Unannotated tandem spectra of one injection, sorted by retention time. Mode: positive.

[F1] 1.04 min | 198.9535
BIG PEAKS (over 20%) at m/z 89.064	89.938	116.926	116.981	120.951	122.943	134.945	138.951	140.960	153.950	156.964	158.965	174.973	192.963	194.984.
MID-SIZE PEAKS (5 to 20%) at m/z 139.950	165.953	197.068.

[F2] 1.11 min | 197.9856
BIG PEAKS (over 20%) at m/z 110.003	120.957	122.953	134.941	138.920	138.954	140.957	148.946	154.982	156.964	157.055	157.967	158.969	161.084	169.070	174.968	175.982	176.975.

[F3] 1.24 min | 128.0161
BIG PEAKS (over 20%) at m/z 47.920	116.932.

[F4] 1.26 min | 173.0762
BIG PEAKS (over 20%) at m/z 92.947	100.955	116.935	119.839	120.954	130.090	138.952	152.949	154.955	156.960	171.118.
MID-SIZE PEAKS (5 to 20%) at m/z 119.926	157.035.

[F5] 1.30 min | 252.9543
BIG PEAKS (over 20%) at m/z 109.098	141.939	161.924	166.949	183.909	198.928	204.952	216.940	234.951	237.072.
MID-SIZE PEAKS (5 to 20%) at m/z 132.088	191.946	194.911	199.927	200.931	201.917	212.071	218.934.

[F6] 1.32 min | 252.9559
BIG PEAKS (over 20%) at m/z 116.935	117.934	174.991	193.910	198.930	200.924	217.925	218.940	224.942	234.954	236.937	237.011	248.939.
MID-SIZE PEAKS (5 to 20%) at m/z 92.901	115.964	180.921	216.933	235.948.

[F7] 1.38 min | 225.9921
BIG PEAKS (over 20%) at m/z 98.960	101.949	104.960	116.970	120.949	121.953	126.971	138.965	146.917	148.963	156.974	170.954	171.105	173.931	180.957	182.930	184.974	209.148.

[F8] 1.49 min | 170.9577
BIG PEAKS (over 20%) at m/z 84.935	88.966	89.953	106.943	113.943	115.966	116.930	118.965	130.008	134.942	136.978	152.953.
MID-SIZE PEAKS (5 to 20%) at m/z 117.004	128.975.

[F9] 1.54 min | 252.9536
BIG PEAKS (over 20%) at m/z 91.017	106.992	132.946	156.975	167.101	167.913	174.943	191.941	195.911	198.931	199.884	208.930	216.938	234.945	235.946	236.941	237.944	239.937.

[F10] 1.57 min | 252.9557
BIG PEAKS (over 20%) at m/z 104.962	118.941	119.959	156.976	164.970	180.917	198.930	199.926	200.925	203.939	212.924	216.939	216.960	217.938	218.947	230.928	234.944	234.983.

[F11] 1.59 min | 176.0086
BIG PEAKS (over 20%) at m/z 70.956	89.057	96.893	103.052	106.988	111.961	116.982	120.953	122.951	122.975	138.958	139.962	140.949	150.957	156.959	158.971	166.957.
MID-SIZE PEAKS (5 to 20%) at m/z 118.965.

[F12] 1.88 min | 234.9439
BIG PEAKS (over 20%) at m/z 99.076	123.083	126.170	133.982	136.934	139.108	149.046	154.935	160.986	163.117	167.949	182.140	191.986	206.088	214.945	216.942	231.940	232.856.

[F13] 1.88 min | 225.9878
BIG PEAKS (over 20%) at m/z 101.948	116.875	117.973	120.954	122.966	123.942	126.971	132.072	138.963	140.981	143.929	145.937	149.953	156.976	166.960	172.891	174.986	184.975.

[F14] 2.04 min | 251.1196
BIG PEAKS (over 20%) at m/z 129.077	146.893	154.989	198.929	199.930	216.944	234.952	235.946.
MID-SIZE PEAKS (5 to 20%) at m/z 107.085	116.935	149.949	156.978	158.927	194.909	200.853	208.927	210.943	216.899.

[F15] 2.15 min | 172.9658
BIG PEAKS (over 20%) at m/z 71.986	106.994	110.009	114.086	115.967	116.933	119.893	120.953	128.962	134.943	138.952	139.003	139.966	144.926	152.951	154.952	156.961.
MID-SIZE PEAKS (5 to 20%) at m/z 143.018.

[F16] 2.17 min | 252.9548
BIG PEAKS (over 20%) at m/z 82.906	120.955	152.954	155.920	177.920	181.928	184.117	198.926	216.942	218.938	221.926	234.951	236.953	237.953.
MID-SIZE PEAKS (5 to 20%) at m/z 110.011	163.898	183.912	235.940.

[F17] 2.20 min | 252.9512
BIG PEAKS (over 20%) at m/z 142.016	152.952	154.944	155.920	156.975	158.007	169.031	198.918	200.932	200.957	208.938	216.942	217.942	218.930	219.946	234.951	235.952	236.957.

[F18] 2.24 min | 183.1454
BIG PEAKS (over 20%) at m/z 97.963	98.962	101.956	106.963	115.964	116.974	118.960	120.950	124.977	126.967	132.959	133.977	134.942	138.959	140.950	143.988	154.989	156.977.

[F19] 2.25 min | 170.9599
BIG PEAKS (over 20%) at m/z 88.955	115.970	116.932	133.959	134.940	166.954	170.958.
MID-SIZE PEAKS (5 to 20%) at m/z 152.956.

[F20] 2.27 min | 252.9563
BIG PEAKS (over 20%) at m/z 116.980	122.973	134.945	165.894	170.964	174.993	176.896	178.949	184.968	185.895	216.941	217.068	217.937	234.867	234.950	235.954	236.943	252.956.

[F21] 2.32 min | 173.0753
BIG PEAKS (over 20%) at m/z 125.005	134.941	138.952	143.984	156.962.
MID-SIZE PEAKS (5 to 20%) at m/z 115.968	116.934	120.939	120.954	136.889	140.971	145.949	157.008	157.085.

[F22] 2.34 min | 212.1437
BIG PEAKS (over 20%) at m/z 69.051	115.971	119.084	120.955	121.097	122.947	122.973	124.006	129.091	133.980	136.920	138.960	150.954	164.967	174.983	176.908.
MID-SIZE PEAKS (5 to 20%) at m/z 106.957	125.902.

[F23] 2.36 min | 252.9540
BIG PEAKS (over 20%) at m/z 123.013	134.952	143.927	174.954	183.909	198.933	200.926	230.922	234.949.
MID-SIZE PEAKS (5 to 20%) at m/z 123.081	140.912	158.929	175.985	179.917	180.920	185.923	216.932	235.950.

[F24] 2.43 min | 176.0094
BIG PEAKS (over 20%) at m/z 44.960	92.903	107.983	116.007	117.058	117.073	120.944	138.951	140.950	150.949	152.954	156.960	157.962.
MID-SIZE PEAKS (5 to 20%) at m/z 116.933	122.905	134.945	150.976	168.977.

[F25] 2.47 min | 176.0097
BIG PEAKS (over 20%) at m/z 88.957	92.909	104.060	107.001	107.995	116.929	119.076	120.953	122.949	124.008	134.945	134.980	138.952	150.951	152.944	156.966	158.956	168.967.

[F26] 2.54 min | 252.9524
BIG PEAKS (over 20%) at m/z 116.063	142.994	156.970	165.896	167.979	168.930	170.962	179.146	183.987	195.907	198.928	199.921	200.927	208.004	216.937	217.934	234.944	235.939.

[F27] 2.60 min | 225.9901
BIG PEAKS (over 20%) at m/z 109.003	111.007	114.957	118.954	118.969	120.950	121.099	130.952	138.918	138.962	160.950	170.962	176.846	178.904	183.933	184.030	192.957	224.140.

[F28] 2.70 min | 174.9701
BIG PEAKS (over 20%) at m/z 115.003	116.976	118.934	120.951	124.012	125.038	128.061	133.980	138.954	140.957	150.951	156.962	157.964	158.968.
MID-SIZE PEAKS (5 to 20%) at m/z 116.928	139.952	150.187.

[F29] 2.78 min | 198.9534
BIG PEAKS (over 20%) at m/z 96.936	116.978	120.954	122.949	122.968	134.942	136.975	138.964	140.962	141.961	152.951	155.984	156.962	157.964	158.969	173.050	174.978	182.979.

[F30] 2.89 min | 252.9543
BIG PEAKS (over 20%) at m/z 62.950	134.945	135.938	140.914	156.982	177.899	181.909	198.924	199.916	200.933	203.933	216.944	217.939	233.962	234.947	235.930	235.958	236.950.

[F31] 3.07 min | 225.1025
BIG PEAKS (over 20%) at m/z 96.936	101.947	120.953	126.971	137.061	138.966	139.992	140.958	155.972	158.969	160.894	161.132	163.918	174.982	184.976	190.999	195.067	207.052.

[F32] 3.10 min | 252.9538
BIG PEAKS (over 20%) at m/z 59.023	101.949	128.131	135.116	179.000	186.974	198.932	198.962	199.934	205.089	205.920	210.925	216.942	234.892	234.946	234.959	234.964	236.962.

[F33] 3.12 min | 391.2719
BIG PEAKS (over 20%) at m/z 133.104	134.945	149.025	164.150	166.058	251.114	257.881	303.103	304.841	309.891	318.844	325.155	338.882	354.880.
MID-SIZE PEAKS (5 to 20%) at m/z 249.993	250.052	307.136	389.260.

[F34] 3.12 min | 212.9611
BIG PEAKS (over 20%) at m/z 92.972	115.971	120.092	125.072	126.007	136.924	138.960	139.967	142.992	154.957	156.983	158.969	158.989	168.974	170.058	174.972	194.914	195.112.

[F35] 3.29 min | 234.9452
BIG PEAKS (over 20%) at m/z 92.055	121.957	132.950	138.967	141.071	150.964	161.959	164.970	168.979	178.941	183.906	184.974	192.971	200.951	212.875	216.946.
MID-SIZE PEAKS (5 to 20%) at m/z 120.159.

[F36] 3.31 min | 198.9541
BIG PEAKS (over 20%) at m/z 62.033	90.045	106.988	115.053	116.931	116.976	120.954	130.963	135.005	138.953	140.945	156.959	158.968	169.080	174.976	176.963	176.987.
MID-SIZE PEAKS (5 to 20%) at m/z 141.959.

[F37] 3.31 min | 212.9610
BIG PEAKS (over 20%) at m/z 87.937	97.956	104.958	106.964	115.968	116.933	122.951	122.968	132.957	134.899	134.954	138.913	138.963	168.923	174.985	176.976	194.906	194.953.

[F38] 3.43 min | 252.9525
BIG PEAKS (over 20%) at m/z 139.007	140.915	152.956	164.972	168.917	188.015	194.920	196.923	198.929	200.932	210.099	216.942	234.953	235.933	239.934.
MID-SIZE PEAKS (5 to 20%) at m/z 136.915	218.938	240.224.

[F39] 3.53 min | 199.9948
BIG PEAKS (over 20%) at m/z 99.928	116.933	116.976	117.947	120.927	120.953	122.948	128.955	136.938	138.957	156.965	157.969	158.969	162.931	166.957	168.949	174.976	178.973.

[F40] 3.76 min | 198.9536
BIG PEAKS (over 20%) at m/z 116.948	120.953	122.951	128.930	134.940	138.956	139.947	140.943	140.964	148.968	156.963	159.972	174.975	175.981	176.983.
MID-SIZE PEAKS (5 to 20%) at m/z 150.949	158.966.

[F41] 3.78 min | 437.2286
BIG PEAKS (over 20%) at m/z 135.987	249.109	252.099	257.171	271.985	272.067	302.863	307.128	327.160	329.858	346.882	355.864	355.915	359.046	365.852	380.889	414.862	416.851.

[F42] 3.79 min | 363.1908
BIG PEAKS (over 20%) at m/z 120.083	129.099	135.948	139.005	154.932	181.083	188.089	198.126	198.944	232.892	235.878	249.112	272.707	280.830	292.928	312.953	316.226	321.886.

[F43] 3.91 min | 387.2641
BIG PEAKS (over 20%) at m/z 123.076	127.036	134.938	140.058	178.119	196.133	205.132	206.134	226.811	250.313	252.924	264.872	276.874	285.882	299.909	318.889	331.146	336.894.

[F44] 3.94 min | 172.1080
BIG PEAKS (over 20%) at m/z 101.043	116.930	120.955	134.941	137.029	138.950	140.044	144.074	151.032	156.960	157.089	158.966.
MID-SIZE PEAKS (5 to 20%) at m/z 105.987	153.947.

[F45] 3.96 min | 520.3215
BIG PEAKS (over 20%) at m/z 133.085	134.093	205.131	213.092	229.122	256.086	300.885	318.846	336.145	346.241	349.180	383.921	421.823	422.907	426.825	462.370	464.135	502.285.

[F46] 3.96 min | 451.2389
BIG PEAKS (over 20%) at m/z 119.025	131.086	136.064	141.099	205.130	236.977	241.041	276.116	280.886	335.135	342.820	359.955	367.796	373.825	380.846	396.883	449.179	449.206.

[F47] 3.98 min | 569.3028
BIG PEAKS (over 20%) at m/z 175.093	215.143	233.062	269.104	307.781	315.872	323.169	352.006	354.854	390.800	391.296	392.833	393.836	422.765	490.534	492.272	558.756	567.337.

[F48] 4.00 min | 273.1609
BIG PEAKS (over 20%) at m/z 60.984	81.954	93.872	113.960	114.085	158.926	162.048	172.924	184.110	185.119	186.134	198.933	220.936	232.015	234.948	247.913	256.176	258.104.

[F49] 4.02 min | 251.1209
BIG PEAKS (over 20%) at m/z 115.960	123.088	128.061	142.022	146.915	151.113	167.969	179.898	198.925	199.921	216.939	234.944	235.949	236.943.
MID-SIZE PEAKS (5 to 20%) at m/z 149.009.

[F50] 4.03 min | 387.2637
BIG PEAKS (over 20%) at m/z 178.122	205.130.
MID-SIZE PEAKS (5 to 20%) at m/z 158.899	164.919	179.121	179.973	206.131	220.871	225.038	238.948	290.848	299.902	336.912	354.876	372.883	384.909.
SMALL PEAKS (up to 5%) at m/z 241.091	268.872.

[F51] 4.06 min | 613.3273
BIG PEAKS (over 20%) at m/z 292.836	295.123	299.138	329.154	389.142	404.834	413.259	418.768	488.381	488.777	491.050	492.772	499.288	499.809	595.260	610.306	610.508	611.310.

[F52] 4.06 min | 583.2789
BIG PEAKS (over 20%) at m/z 257.120	261.164	325.384	341.161	392.987	412.737	419.864	422.814	434.791	448.321	461.229	469.529	496.969	536.908	581.330	583.287.
MID-SIZE PEAKS (5 to 20%) at m/z 341.212	417.283.

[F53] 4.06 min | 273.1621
BIG PEAKS (over 20%) at m/z 96.997	156.173	183.101	184.111	185.121	186.121	196.117	199.144	208.924	212.144	215.900	216.896	221.973	227.934	241.132	249.106	264.873	271.180.

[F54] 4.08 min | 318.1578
BIG PEAKS (over 20%) at m/z 205.132.
MID-SIZE PEAKS (5 to 20%) at m/z 135.056	149.133	151.096	156.136	169.020	176.103	178.126	197.079	206.131	207.095	222.931	248.933	253.865	258.875	263.233	267.897	281.928.

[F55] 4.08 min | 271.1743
BIG PEAKS (over 20%) at m/z 93.072	171.105	185.119	186.125	198.130	226.155	227.122	271.178.
MID-SIZE PEAKS (5 to 20%) at m/z 111.862	116.928	168.077	177.095	197.115	204.095	211.141	212.107	227.158	227.919.

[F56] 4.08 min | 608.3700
BIG PEAKS (over 20%) at m/z 133.080	175.098	177.108	249.184	333.276	354.205	392.277	407.179	410.778	431.870	436.877	468.799	475.238	488.301	502.098	503.191	532.263	605.246.

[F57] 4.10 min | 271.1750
BIG PEAKS (over 20%) at m/z 95.048	104.958	140.075	150.012	164.923	165.044	165.948	177.122	178.927	185.117	197.085	198.121	203.933	204.938	212.146	213.110	216.892	254.153.

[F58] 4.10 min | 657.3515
BIG PEAKS (over 20%) at m/z 205.132	215.099	260.897	276.818	343.023	380.862	410.016	449.810	479.308	510.801	512.115	576.046	592.965	602.864	635.269	649.642	651.511	651.861.

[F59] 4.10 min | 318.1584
BIG PEAKS (over 20%) at m/z 157.100	178.117	202.129	205.130	214.017	223.928	267.129	316.192.
MID-SIZE PEAKS (5 to 20%) at m/z 158.919	168.098	208.920	212.898	216.936	238.933	249.187	266.128	291.907	316.261.

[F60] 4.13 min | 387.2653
BIG PEAKS (over 20%) at m/z 178.120	205.131.
MID-SIZE PEAKS (5 to 20%) at m/z 206.134.
SMALL PEAKS (up to 5%) at m/z 148.970	179.127	207.134	267.106.

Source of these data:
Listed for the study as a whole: Acropora, Porites
Instrument: maXis
Extract: 70% methanol
Transect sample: E
Setting: Flint island
Method: maXis qTOF positive mode
Material: coral or algae tissue disc
Data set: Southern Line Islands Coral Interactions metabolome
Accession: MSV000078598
